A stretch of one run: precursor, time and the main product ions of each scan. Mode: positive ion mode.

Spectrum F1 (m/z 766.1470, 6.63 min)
125.004(1)|184.073(32)|185.075(13)|185.091(2)|186.080(14)|187.081(10)|188.085(2)|579.523(4)|580.538(47)|581.530(1)|625.519(100)

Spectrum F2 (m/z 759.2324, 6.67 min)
86.099(2)|125.001(4)|184.074(100)|185.077(13)|186.071(1)|740.605(2)

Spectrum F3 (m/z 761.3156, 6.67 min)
86.099(3)|125.001(6)|184.074(100)|185.077(3)|496.338(1)|758.178(3)

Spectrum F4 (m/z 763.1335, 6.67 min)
86.099(2)|125.001(5)|184.074(100)|185.077(29)|186.079(11)|760.169(3)|761.588(5)

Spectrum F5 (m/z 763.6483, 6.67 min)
125.001(4)|184.074(100)|185.077(41)|186.079(31)|187.082(4)|761.181(4)

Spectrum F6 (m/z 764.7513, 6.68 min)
184.074(48)|185.078(22)|186.078(25)|187.082(6)|188.085(2)|327.288(2)|579.536(100)|623.507(2)|762.155(2)

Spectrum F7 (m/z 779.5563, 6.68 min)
478.335(15)|491.301(2)|504.348(19)|577.521(7)|596.546(4)|637.549(3)|638.531(2)|651.454(6)|666.284(3)|720.508(3)|720.542(6)|739.464(7)|765.489(4)|779.563(100)

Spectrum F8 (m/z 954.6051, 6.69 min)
184.074(15)|758.181(1)|760.586(100)|954.613(15)

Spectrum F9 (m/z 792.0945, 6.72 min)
184.072(100)|185.075(15)|606.554(10)|651.535(91)|792.087(62)

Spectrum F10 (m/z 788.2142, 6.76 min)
86.100(2)|125.000(7)|166.065(1)|184.074(100)|185.077(17)|785.080(1)|785.115(2)|786.596(17)

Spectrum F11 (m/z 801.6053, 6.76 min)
184.076(19)|185.079(5)|186.075(5)|318.322(2)|385.272(5)|385.284(1)|386.276(2)|386.292(4)|416.291(3)|417.285(2)|509.281(3)|633.547(2)|660.560(1)|801.610(100)

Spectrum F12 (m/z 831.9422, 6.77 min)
184.073(89)|648.544(7)|648.580(22)|648.605(22)|649.527(30)|773.533(16)|793.467(8)|810.582(17)|810.625(100)|811.605(50)|811.639(17)

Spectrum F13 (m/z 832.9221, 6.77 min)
146.983(5)|184.075(3)|489.238(3)|627.534(6)|649.516(100)|773.508(84)|829.921(3)

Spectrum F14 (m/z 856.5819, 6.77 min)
184.071(15)|185.072(2)|469.264(3)|649.523(48)|649.549(11)|673.501(8)|673.535(2)|773.504(6)|773.530(4)|797.505(23)|797.563(18)|832.561(8)|856.572(100)

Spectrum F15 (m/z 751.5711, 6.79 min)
203.181(7)|269.229(5)|293.300(5)|361.275(100)|362.276(94)|387.289(10)|388.289(14)|390.276(73)|391.277(59)|484.277(7)|485.286(12)|609.519(6)|610.526(73)|733.541(9)

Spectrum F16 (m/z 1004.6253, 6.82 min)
184.072(12)|810.601(100)|1004.626(18)

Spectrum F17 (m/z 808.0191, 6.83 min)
184.073(89)|603.531(10)|749.493(28)|786.598(100)|787.597(46)|787.621(73)|805.045(24)

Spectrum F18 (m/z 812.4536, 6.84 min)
86.098(2)|125.000(5)|184.074(100)|185.077(21)|186.077(6)|810.041(4)|810.601(5)

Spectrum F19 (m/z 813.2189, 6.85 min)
125.001(6)|184.073(100)|185.076(22)|186.077(8)|502.333(4)

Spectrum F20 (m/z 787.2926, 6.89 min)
86.100(2)|125.001(6)|166.064(1)|184.075(100)|185.077(3)|524.371(1)|784.102(3)|784.148(1)|785.108(2)

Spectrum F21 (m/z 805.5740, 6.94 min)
184.074(15)|185.077(4)|447.290(2)|502.327(6)|504.336(1)|506.290(2)|506.364(8)|746.518(7)|746.551(6)|747.580(2)|747.604(2)|765.482(4)|788.602(2)|805.577(100)

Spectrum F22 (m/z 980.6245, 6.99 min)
184.075(12)|786.602(100)|788.098(1)|980.634(26)

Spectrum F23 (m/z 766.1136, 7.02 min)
184.078(16)|184.093(2)|267.264(5)|388.296(3)|580.532(50)|581.545(8)|603.535(100)

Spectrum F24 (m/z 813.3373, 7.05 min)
86.099(2)|125.001(7)|166.062(1)|184.074(100)|185.075(5)|524.366(2)|810.020(3)|810.075(2)|811.026(3)

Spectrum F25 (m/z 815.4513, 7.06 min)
125.000(4)|184.073(100)|185.077(32)|186.078(19)|812.043(3)|813.028(5)|813.071(3)

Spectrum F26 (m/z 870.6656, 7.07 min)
184.073(15)|812.614(100)|870.661(22)

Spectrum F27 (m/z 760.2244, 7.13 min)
86.098(2)|125.001(6)|184.074(100)|185.077(2)|682.566(1)|741.627(5)|757.201(1)|757.228(1)

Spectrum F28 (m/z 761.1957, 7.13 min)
86.098(1)|125.001(4)|184.074(100)|185.077(15)|742.618(3)|742.643(1)|758.208(2)|758.249(2)

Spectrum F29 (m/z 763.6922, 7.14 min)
86.099(2)|125.001(4)|184.074(100)|185.077(24)|761.181(7)

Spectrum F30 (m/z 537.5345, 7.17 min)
252.270(5)|255.274(5)|264.268(14)|264.278(7)|265.276(33)|266.278(30)|267.278(5)|283.279(7)|284.292(15)|519.537(7)|537.532(100)

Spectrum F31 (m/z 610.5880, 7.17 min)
59.066(21)|59.090(5)|264.277(23)|311.258(19)|312.257(32)|313.261(11)|337.272(22)|338.276(25)|339.283(23)|355.072(3)|575.496(100)|593.472(4)|593.506(11)|610.588(78)

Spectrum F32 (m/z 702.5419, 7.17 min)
184.077(1)|266.289(2)|294.312(1)|311.259(11)|311.281(3)|313.278(9)|339.288(58)|339.319(3)|364.263(26)|390.279(13)|392.292(4)|561.527(16)|684.559(2)|702.539(100)

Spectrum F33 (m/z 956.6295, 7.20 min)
125.000(1)|184.074(28)|762.598(100)|838.630(10)|956.628(29)

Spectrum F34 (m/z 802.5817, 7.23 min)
93.076(1)|184.074(32)|185.077(2)|186.082(3)|198.089(9)|385.274(56)|418.309(31)|418.338(2)|492.348(4)|508.277(2)|508.299(1)|661.550(15)|794.600(2)|802.576(100)

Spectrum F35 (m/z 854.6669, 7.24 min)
184.074(25)|184.095(2)|198.086(2)|796.619(100)

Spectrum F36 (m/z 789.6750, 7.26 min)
86.099(2)|125.000(6)|184.074(100)|185.076(29)|525.375(2)|787.113(10)

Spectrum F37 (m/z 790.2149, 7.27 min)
86.099(2)|125.000(5)|184.073(100)|185.076(18)|787.128(2)

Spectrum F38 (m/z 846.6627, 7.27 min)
125.000(4)|166.063(2)|184.073(67)|526.327(1)|610.599(1)|788.614(100)|811.658(4)|811.690(2)

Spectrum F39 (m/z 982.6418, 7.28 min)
184.072(12)|788.613(100)|922.588(1)|982.640(22)

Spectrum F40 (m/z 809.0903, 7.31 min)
184.072(34)|296.292(5)|526.318(2)|580.526(9)|580.545(4)|624.566(10)|625.573(73)|627.517(4)|748.562(16)|749.505(6)|749.564(100)|751.517(3)|806.093(5)

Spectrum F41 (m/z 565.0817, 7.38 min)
116.971(3)|195.036(19)|268.951(20)|310.995(12)|329.008(22)|371.053(100)

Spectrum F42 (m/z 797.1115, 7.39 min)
125.001(6)|184.075(57)|603.045(23)|613.573(53)|655.566(90)|737.567(100)

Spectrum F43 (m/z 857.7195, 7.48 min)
184.074(28)|638.583(17)|674.527(6)|762.579(11)|774.547(3)|792.559(3)|797.524(2)|797.649(4)|798.513(5)|798.534(2)|799.269(1)|799.665(100)|821.663(3)|857.712(23)

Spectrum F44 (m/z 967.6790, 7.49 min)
184.074(17)|772.623(2)|773.654(100)|907.620(1)|967.675(24)

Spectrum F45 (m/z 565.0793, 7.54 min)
116.965(2)|116.970(5)|134.981(2)|161.030(1)|195.035(32)|268.952(5)|310.998(13)|329.007(16)|353.043(2)|371.054(100)

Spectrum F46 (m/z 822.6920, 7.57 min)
184.073(9)|638.581(8)|639.587(56)|762.576(8)|763.579(100)

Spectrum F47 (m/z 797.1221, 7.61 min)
184.073(17)|217.019(5)|603.024(78)|737.533(43)|737.584(100)|767.052(35)|778.971(18)

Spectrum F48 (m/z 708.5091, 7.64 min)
439.203(3)|495.265(31)|551.322(16)|551.356(19)|566.564(14)|607.386(32)|661.315(4)|663.447(64)|663.481(2)|708.509(100)

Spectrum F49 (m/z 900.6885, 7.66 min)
86.099(2)|184.073(13)|198.092(1)|543.285(1)|602.359(3)|781.537(1)|828.702(3)|829.699(2)|829.724(1)|840.607(3)|840.670(1)|841.542(1)|897.902(1)|900.677(100)

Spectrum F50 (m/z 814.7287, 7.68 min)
86.099(2)|125.001(4)|184.074(100)|185.077(26)|796.676(10)|812.095(9)

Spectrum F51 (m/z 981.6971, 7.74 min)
184.074(16)|769.661(1)|787.596(2)|787.667(100)|981.692(22)

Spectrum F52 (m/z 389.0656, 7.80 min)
116.969(37)|134.979(4)|152.989(3)|195.036(100)|353.042(1)|371.053(17)|389.065(5)

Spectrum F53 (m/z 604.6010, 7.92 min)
224.241(5)|236.240(29)|250.258(2)|250.268(5)|252.267(23)|264.269(71)|282.278(12)|574.582(6)|586.598(27)|604.597(100)

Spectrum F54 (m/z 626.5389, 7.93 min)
313.274(38)|327.257(22)|339.284(14)|339.296(20)|353.271(15)|355.284(10)|381.295(18)|383.312(31)|409.331(11)|493.428(13)|521.461(43)|577.505(18)|608.596(14)|626.534(100)

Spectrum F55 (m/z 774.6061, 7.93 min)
184.075(100)|185.074(11)|385.271(10)|633.581(84)|633.636(67)

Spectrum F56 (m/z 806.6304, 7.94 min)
184.073(10)|264.270(1)|361.270(4)|387.301(2)|420.328(2)|446.335(3)|446.351(2)|623.504(2)|665.592(2)|747.485(2)|747.529(1)|747.618(2)|804.134(1)|806.636(100)

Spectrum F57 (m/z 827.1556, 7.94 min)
125.002(3)|184.073(30)|600.597(5)|613.614(5)|628.645(3)|631.623(3)|643.623(3)|735.631(4)|767.591(6)|767.609(3)|793.570(2)|797.634(11)|809.677(5)|827.161(100)

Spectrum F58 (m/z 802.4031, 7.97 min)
86.101(1)|125.001(7)|184.074(100)|185.077(11)|617.510(1)|783.666(3)|784.677(6)|799.125(2)|799.183(2)|800.151(5)

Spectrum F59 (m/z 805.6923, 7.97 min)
184.074(17)|185.077(8)|186.078(9)|187.081(2)|188.088(1)|622.490(1)|762.546(2)|787.687(1)|803.172(3)|805.696(100)

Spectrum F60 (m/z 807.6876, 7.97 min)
184.073(4)|359.254(1)|421.323(2)|448.359(2)|594.611(2)|618.612(1)|624.500(1)|624.570(1)|624.627(13)|666.596(1)|669.503(1)|748.484(1)|748.616(23)|807.689(100)

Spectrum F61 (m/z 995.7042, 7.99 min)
184.073(17)|783.671(2)|801.682(100)|935.643(1)|995.708(26)

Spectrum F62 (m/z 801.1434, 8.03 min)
125.000(5)|184.074(100)|217.018(11)|217.034(4)|219.032(9)|412.062(9)|413.053(9)|606.068(4)|658.987(12)|740.966(4)|741.003(29)|782.649(8)|783.069(4)

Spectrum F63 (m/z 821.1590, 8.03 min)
433.033(6)|540.879(5)|584.946(3)|600.605(5)|601.618(4)|609.037(4)|618.614(4)|619.623(6)|626.998(24)|780.593(4)|791.621(6)|803.061(10)|818.593(5)|821.154(100)

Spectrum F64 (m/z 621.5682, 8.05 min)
236.239(3)|237.240(2)|247.240(5)|262.254(4)|263.254(3)|264.271(3)|265.254(7)|339.290(84)|529.507(4)|585.574(3)|602.588(2)|603.481(2)|603.536(100)|603.590(28)

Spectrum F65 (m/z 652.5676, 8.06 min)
264.268(12)|355.285(100)|379.286(33)|381.302(36)|383.316(7)|407.315(91)|435.345(29)|465.388(24)|519.443(38)|547.473(81)|575.516(9)|617.542(9)|634.628(38)|642.582(19)

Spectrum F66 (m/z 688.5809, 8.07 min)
313.253(24)|315.267(20)|339.289(39)|341.304(28)|343.015(16)|357.070(13)|387.292(32)|389.309(16)|431.083(20)|433.087(14)|653.555(78)|671.556(13)|671.576(80)|688.588(100)

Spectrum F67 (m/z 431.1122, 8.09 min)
116.969(22)|134.976(1)|134.981(1)|152.990(3)|195.036(70)|217.016(1)|237.083(100)|237.106(1)|237.121(1)|413.110(2)

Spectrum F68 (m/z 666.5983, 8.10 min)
311.293(17)|340.297(10)|610.426(7)|631.553(22)|648.623(14)|649.573(7)|666.600(100)

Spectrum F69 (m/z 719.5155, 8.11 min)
184.071(2)|319.191(31)|321.209(47)|321.228(12)|339.215(2)|339.230(5)|404.327(7)|659.493(100)

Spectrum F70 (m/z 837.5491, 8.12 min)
217.018(10)|643.527(37)|643.585(6)|654.614(54)|778.608(100)|837.556(12)

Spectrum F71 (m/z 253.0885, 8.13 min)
59.064(41)|88.937(3)|114.955(4)|116.969(85)|134.978(8)|152.991(3)|195.037(100)|253.090(8)

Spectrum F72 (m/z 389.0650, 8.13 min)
116.969(37)|134.979(5)|152.989(3)|194.997(1)|195.036(100)|329.006(2)|371.054(16)|389.063(7)

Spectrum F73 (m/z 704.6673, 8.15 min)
59.064(17)|59.073(2)|184.074(24)|185.079(6)|409.328(4)|547.341(3)|610.571(6)|628.598(6)|704.665(100)

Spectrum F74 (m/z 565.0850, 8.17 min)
116.965(3)|116.977(2)|195.036(31)|252.958(4)|268.951(5)|310.997(9)|329.004(22)|329.025(3)|353.039(8)|370.929(2)|371.053(100)|371.092(1)|484.299(2)|565.079(13)

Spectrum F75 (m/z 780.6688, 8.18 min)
184.075(12)|250.248(3)|264.268(15)|264.290(2)|467.443(3)|597.478(6)|597.510(2)|600.612(10)|600.626(2)|603.552(2)|721.475(17)|721.524(2)|778.178(1)|780.671(100)

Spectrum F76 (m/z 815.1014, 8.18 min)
184.075(100)|232.987(3)|427.015(25)|603.033(28)|603.064(5)|621.024(5)|621.054(18)|796.669(7)|797.047(7)|797.672(20)

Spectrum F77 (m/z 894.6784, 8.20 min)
104.114(2)|184.073(12)|184.086(2)|184.970(1)|197.076(1)|262.048(6)|263.051(2)|894.683(100)

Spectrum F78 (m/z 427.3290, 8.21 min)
180.958(3)|217.014(15)|232.990(11)|427.328(100)

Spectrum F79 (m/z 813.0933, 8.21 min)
184.073(100)|185.072(13)|265.274(79)|458.837(20)|619.011(23)

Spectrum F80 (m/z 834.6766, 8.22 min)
125.003(1)|184.074(12)|195.043(1)|392.388(1)|474.368(1)|518.865(2)|614.621(5)|632.635(6)|775.522(1)|797.687(2)|805.138(8)|815.696(4)|832.038(2)|834.675(100)

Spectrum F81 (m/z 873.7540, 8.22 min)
184.074(21)|690.586(2)|690.612(1)|813.157(2)|813.589(1)|814.574(3)|815.698(100)|873.747(16)

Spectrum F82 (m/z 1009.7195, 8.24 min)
184.073(13)|797.683(2)|813.103(1)|815.604(1)|815.699(100)|1009.724(28)

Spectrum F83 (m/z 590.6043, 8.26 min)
224.237(9)|236.238(100)|238.253(3)|250.253(32)|254.248(15)|264.269(5)|268.263(4)|354.373(3)|560.575(5)|572.575(25)

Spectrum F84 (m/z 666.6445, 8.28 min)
59.064(11)|300.290(2)|337.275(4)|369.302(2)|369.344(5)|407.316(4)|561.487(4)|590.589(3)|630.612(2)|631.559(18)|648.626(14)|649.541(1)|649.573(2)|666.647(100)

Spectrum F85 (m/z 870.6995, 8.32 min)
59.065(4)|184.073(19)|264.267(3)|614.622(2)|632.632(7)|669.636(3)|778.604(2)|793.640(2)|794.687(12)|811.557(3)|812.631(3)|812.704(4)|867.954(2)|870.694(100)

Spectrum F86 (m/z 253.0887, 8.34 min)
59.065(41)|88.939(3)|114.953(3)|116.969(73)|134.979(7)|152.990(3)|195.036(100)|253.089(9)

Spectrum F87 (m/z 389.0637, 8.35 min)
116.969(35)|134.979(5)|152.989(2)|195.036(100)|329.007(2)|371.054(17)|389.063(5)

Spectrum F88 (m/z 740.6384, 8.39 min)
57.071(2)|155.111(1)|282.269(3)|282.286(1)|439.349(2)|467.372(75)|495.402(4)|551.501(22)|599.501(3)|740.641(100)

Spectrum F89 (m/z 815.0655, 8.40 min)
184.074(10)|264.274(8)|324.906(11)|427.012(80)|445.029(6)|603.029(94)|604.630(3)|621.040(100)|634.638(18)|672.673(3)|796.688(20)|797.052(59)|797.088(15)|815.069(35)

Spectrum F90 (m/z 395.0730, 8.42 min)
140.987(10)|201.044(100)|293.001(7)|294.007(2)|395.071(47)

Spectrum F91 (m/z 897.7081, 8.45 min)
184.074(10)|184.090(2)|703.564(22)|810.635(1)|837.493(8)|837.539(3)|837.669(1)|837.702(3)|839.710(14)|897.707(100)

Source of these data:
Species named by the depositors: Homo sapiens/Rattus norvegicus
Method: QTOF positive mode
Project: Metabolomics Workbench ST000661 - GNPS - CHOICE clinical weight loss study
